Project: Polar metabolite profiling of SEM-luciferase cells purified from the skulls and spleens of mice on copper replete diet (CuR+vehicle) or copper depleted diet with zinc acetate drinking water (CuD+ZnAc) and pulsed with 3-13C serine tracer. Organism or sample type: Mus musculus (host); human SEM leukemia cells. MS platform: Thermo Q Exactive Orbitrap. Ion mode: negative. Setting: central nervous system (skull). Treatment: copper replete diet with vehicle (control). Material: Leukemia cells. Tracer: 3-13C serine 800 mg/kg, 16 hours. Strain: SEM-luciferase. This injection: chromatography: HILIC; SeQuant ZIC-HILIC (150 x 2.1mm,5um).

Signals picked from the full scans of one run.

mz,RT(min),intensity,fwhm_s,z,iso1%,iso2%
116.007,11.12,1.8e5,12,-,-,-
483.045,11.12,1.5e5,9,-,-,-
199.008,11.14,6.7e5,25,-,-,-
189.504,11.14,4.5e5,16,-,-,-
129.031,11.14,4.1e5,44,-,-,-
257.031,11.14,3.2e5,16,-,-,-
164.072,11.14,3.1e5,67,-,-,-
304.080,11.14,2.2e5,8,-,-,-
91.030,11.14,2.2e5,9,-,-,-
201.077,11.14,2.0e5,21,-,-,-
269.132,11.14,1.8e5,28,-,-,-
154.008,11.14,1.7e5,22,-,-,-
116.960,11.14,1.7e5,7,-,-,-
476.075,11.14,1.5e5,7,-,-,-
273.026,11.16,2.6e5,30,-,-,-
157.051,11.16,1.9e5,34,-,-,-
104.036,11.16,1.8e5,13,-,-,-
407.064,11.16,1.4e5,16,-,-,-
279.037,11.18,9.1e5,14,-,-,-
289.069,11.18,3.6e5,13,-,-,-
232.011,11.18,2.7e5,32,-,-,-
213.079,11.18,1.7e5,12,-,-,-
124.017,11.18,1.6e5,6,-,-,-
380.987,11.18,1.5e5,19,-,-,-
197.997,11.20,1.4e6,74,-,-,-
305.053,11.20,9.2e5,16,-,-,-
390.983,11.20,4.3e5,22,-,-,-
270.993,11.20,3.7e5,19,-,-,-
423.061,11.20,2.0e5,9,-,-,-
426.041,11.20,1.7e5,20,-,-,-
200.003,11.20,1.6e5,7,-,-,-
110.036,11.20,1.5e5,25,-,-,-
313.005,11.21,2.8e6,25,-,-,-
465.984,11.21,7.7e5,12,-,-,-
441.071,11.21,7.4e5,12,1,19,-
392.055,11.21,2.9e5,24,-,-,-
269.015,11.21,1.9e5,17,-,-,-
321.056,11.21,1.8e5,10,-,-,-
273.062,11.21,1.3e5,9,-,-,-
127.040,11.21,1.3e5,12,-,-,-
393.050,11.23,9.8e5,15,1,23,-
312.009,11.23,7.1e5,29,-,-,-
440.074,11.23,2.9e5,14,-,-,-
643.120,11.23,2.8e5,13,-,-,-
271.058,11.23,2.3e5,5,-,-,-
100.004,11.23,1.8e5,66,-,-,-
180.060,11.23,1.8e5,14,-,-,-
237.125,11.23,1.8e5,24,-,-,-
194.047,11.23,1.4e5,13,-,-,-
175.018,11.25,4.1e5,45,-,-,-
485.061,11.25,2.7e5,14,-,-,-
386.018,11.25,2.3e5,16,-,-,-
153.031,11.25,1.6e5,14,-,-,-
513.092,11.25,1.4e5,5,-,-,-
427.055,11.27,1.6e6,14,1,11,-
304.997,11.27,7.3e5,12,-,-,-
193.036,11.27,6.3e5,19,-,-,-
365.018,11.27,5.8e5,12,-,-,-
929.305,11.27,4.1e5,14,1,37,-
263.005,11.27,2.9e5,19,-,-,-
138.002,11.27,2.8e5,51,-,-,-
235.027,11.27,2.2e5,23,-,-,-
464.148,11.27,2.1e5,13,-,-,-
868.301,11.27,2.1e5,14,-,-,-
269.041,11.27,1.8e5,9,-,-,-
224.057,11.27,1.8e5,20,-,-,-
327.182,11.27,1.5e5,22,-,-,-
158.018,11.27,1.5e5,8,-,-,-
409.101,11.29,1.3e6,24,1,26,-
236.024,11.29,1.1e6,13,1,17,-
100.988,11.29,6.1e5,14,-,-,-
426.058,11.29,4.0e5,13,-,-,-
322.972,11.29,3.0e5,10,-,-,-
283.068,11.29,2.9e5,13,-,-,-
261.007,11.29,2.8e5,15,-,-,-
277.019,11.29,2.0e5,6,-,-,-
215.978,11.29,1.6e5,6,-,-,-
454.094,11.29,1.6e5,7,-,-,-
289.950,11.29,1.5e5,13,-,-,-
349.043,11.29,1.4e5,22,-,-,-
306.016,11.31,1.8e6,13,-,-,-
263.022,11.31,5.1e5,13,-,-,-
171.103,11.31,2.3e5,36,-,-,-
289.002,11.33,1.4e6,16,-,-,-
321.009,11.33,5.2e5,10,-,-,-
233.012,11.33,3.2e5,16,-,-,-
304.000,11.33,2.1e5,12,-,-,-
82.679,11.33,1.4e5,7,-,-,-
744.089,11.35,4.1e6,15,1,40,13
148.955,11.35,2.7e6,12,-,-,-
265.021,11.35,1.7e6,21,-,-,-
110.970,11.35,1.6e6,13,-,-,-
200.966,11.35,1.1e6,10,-,-,-
186.966,11.35,9.3e5,14,-,-,-
298.918,11.35,9.2e5,10,-,-,-
281.016,11.35,6.4e5,20,-,-,-
381.050,11.35,5.9e5,31,-,-,-
202.942,11.35,4.5e5,8,-,-,-
154.051,11.35,3.5e5,16,-,-,-
221.940,11.35,3.4e5,13,-,-,-
288.006,11.35,3.0e5,16,-,-,-
203.984,11.35,2.1e5,7,-,-,-
101.061,11.35,1.9e5,31,-,-,-
328.981,11.35,1.6e5,9,-,-,-
138.990,11.35,1.5e5,9,-,-,-
211.973,11.35,1.4e5,10,-,-,-
82.678,11.35,1.4e5,10,-,-,-
149.955,11.35,1.3e5,7,-,-,-
391.053,11.37,7.8e5,30,-,-,-
209.977,11.37,6.2e5,14,-,-,-
205.036,11.37,5.6e5,17,-,-,-
204.980,11.37,5.4e5,12,-,-,-
245.012,11.37,4.0e5,14,-,-,-
766.071,11.37,3.0e5,13,-,-,-
254.982,11.37,2.4e5,25,-,-,-
312.944,11.37,2.1e5,9,-,-,-
131.999,11.37,1.7e5,7,-,-,-
143.072,11.37,1.7e5,22,-,-,-
505.084,11.37,1.5e5,17,-,-,-
210.973,11.39,2.3e6,15,-,-,-
273.007,11.39,1.9e6,16,1,12,-
288.951,11.39,1.3e6,15,-,-,-
132.995,11.39,6.8e5,13,-,-,-
287.954,11.39,3.3e5,20,-,-,-
399.060,11.39,2.9e5,19,-,-,-
143.035,11.39,2.2e5,67,-,-,-
291.018,11.39,2.1e5,19,-,-,-
373.044,11.39,2.1e5,13,-,-,-
337.332,11.39,1.5e5,10,-,-,-
215.057,11.41,9.2e5,16,-,-,-
272.010,11.41,4.8e5,17,-,-,-
156.013,11.41,2.9e5,79,-,-,-
208.938,11.41,2.5e5,13,-,-,-
89.011,11.41,2.5e5,14,-,-,-
98.991,11.41,1.7e5,9,-,-,-
80.965,11.43,2.2e6,64,-,-,-
201.041,11.43,1.3e6,15,1,12,-
235.010,11.43,2.0e5,17,-,-,-
425.075,11.43,2.0e5,7,-,-,-
309.965,11.43,2.0e5,10,-,-,-
229.987,11.43,1.9e5,20,-,-,-
313.166,11.43,1.5e5,9,-,-,-
279.000,11.43,1.5e5,16,-,-,-
588.078,11.45,2.8e6,14,1,26,7
78.959,11.45,2.1e6,14,-,-,-
293.535,11.45,1.0e6,9,2,20,-
270.940,11.45,7.3e5,15,-,-,-
155.035,11.45,4.6e5,16,-,-,-
203.020,11.45,4.5e5,13,-,-,-
318.095,11.45,3.1e5,10,-,-,-
825.911,11.45,2.9e5,8,-,-,-
269.944,11.45,2.3e5,16,-,-,-
510.958,11.45,1.8e5,14,-,-,-
335.063,11.47,4.4e5,20,-,-,-
175.018,11.47,3.1e5,13,-,-,-
112.988,11.49,1.2e6,35,-,-,-
205.000,11.49,9.5e5,16,-,-,-
201.136,11.49,8.6e5,22,-,-,-
633.131,11.49,6.6e5,12,1,39,-
297.955,11.49,2.3e5,10,-,-,-
179.036,11.49,2.1e5,59,-,-,-
347.042,11.49,1.5e5,7,-,-,-
110.991,11.50,3.1e6,94,-,-,-
614.152,11.50,1.1e6,14,1,20,-
303.037,11.50,9.0e5,24,-,-,-
377.014,11.50,3.8e5,8,-,-,-
359.004,11.50,2.9e5,9,-,-,-
129.056,11.50,2.0e5,21,-,-,-
521.061,11.50,2.0e5,28,-,-,-
129.092,11.50,1.6e5,9,-,-,-
391.034,11.52,4.0e6,34,-,-,-
134.048,11.52,3.9e6,53,-,-,-
166.976,11.52,3.2e6,12,-,-,-
496.990,11.52,2.5e6,13,1,13,-
408.049,11.52,1.3e6,18,-,-,-
98.967,11.52,8.3e5,8,-,-,-
562.950,11.52,8.2e5,8,1,32,-
417.024,11.52,4.3e5,14,-,-,-
667.068,11.52,3.9e5,8,-,-,-
252.463,11.52,3.0e5,13,-,-,-
617.156,11.52,2.7e5,10,-,-,-
503.056,11.52,2.5e5,27,-,-,-
207.031,11.52,2.4e5,63,-,-,-
251.078,11.52,2.1e5,15,-,-,-
246.063,11.52,2.0e5,10,-,-,-
159.067,11.52,1.9e5,31,-,-,-
194.047,11.52,1.4e5,10,-,-,-
197.952,11.52,1.2e5,6,-,-,-
709.118,11.54,8.5e5,12,1,35,20
306.067,11.54,7.4e5,9,2,62,-
523.076,11.54,4.5e5,29,-,-,-
505.949,11.54,4.1e5,15,-,-,-
176.927,11.54,3.9e5,8,-,-,-
520.919,11.54,3.3e5,15,-,-,-
275.089,11.54,2.7e5,15,-,-,-
168.964,11.54,2.6e5,13,-,-,-
231.052,11.54,2.5e5,24,-,-,-
154.948,11.54,2.3e5,53,-,-,-
423.080,11.54,2.1e5,34,-,-,-
304.062,11.54,2.1e5,17,-,-,-
